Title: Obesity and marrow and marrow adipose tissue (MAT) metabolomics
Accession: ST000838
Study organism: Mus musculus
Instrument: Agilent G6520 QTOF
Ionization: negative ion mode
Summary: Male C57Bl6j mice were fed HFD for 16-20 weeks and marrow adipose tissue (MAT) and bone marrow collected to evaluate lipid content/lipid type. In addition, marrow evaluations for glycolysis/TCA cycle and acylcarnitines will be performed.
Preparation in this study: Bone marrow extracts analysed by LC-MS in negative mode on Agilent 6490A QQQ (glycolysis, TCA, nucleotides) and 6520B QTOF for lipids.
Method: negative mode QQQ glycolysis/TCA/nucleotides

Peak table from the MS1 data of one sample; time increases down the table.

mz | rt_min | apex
637.340 | 15.04 | 5.3e2
316.062 | 15.04 | 5.2e2
347.087 | 15.04 | 4.9e2
276.052 | 15.06 | 5.2e2
412.828 | 15.06 | 5.1e2
447.270 | 15.06 | 4.8e2
431.186 | 15.06 | 3.5e2
665.340 | 15.06 | 3.5e2
270.904 | 15.08 | 8.5e2
505.275 | 15.08 | 6.8e2
673.348 | 15.08 | 5.5e2
132.870 | 15.08 | 3.6e2
534.808 | 15.08 | 3.0e2
491.268 | 15.09 | 4.5e2
172.842 | 15.11 | 4.5e2
326.022 | 15.13 | 7.2e2
442.868 | 15.13 | 6.0e2
446.241 | 15.13 | 5.8e2
418.238 | 15.13 | 5.2e2
474.254 | 15.13 | 5.1e2
727.364 | 15.13 | 4.9e2
212.930 | 15.13 | 4.6e2
528.303 | 15.13 | 3.1e2
490.280 | 15.14 | 7.0e2
317.093 | 15.14 | 5.1e2
671.336 | 15.14 | 4.9e2
661.370 | 15.14 | 4.8e2
579.329 | 15.14 | 4.1e2
591.339 | 15.14 | 3.8e2
416.271 | 15.14 | 3.0e2
502.273 | 15.16 | 6.7e2
257.931 | 15.16 | 6.4e2
250.975 | 15.16 | 5.6e2
475.280 | 15.16 | 4.2e2
59.014 | 15.16 | 3.4e2
444.867 | 15.16 | 3.2e2
253.021 | 15.18 | 7.1e2
371.871 | 15.18 | 4.7e2
543.293 | 15.18 | 4.1e2
288.065 | 15.18 | 3.7e2
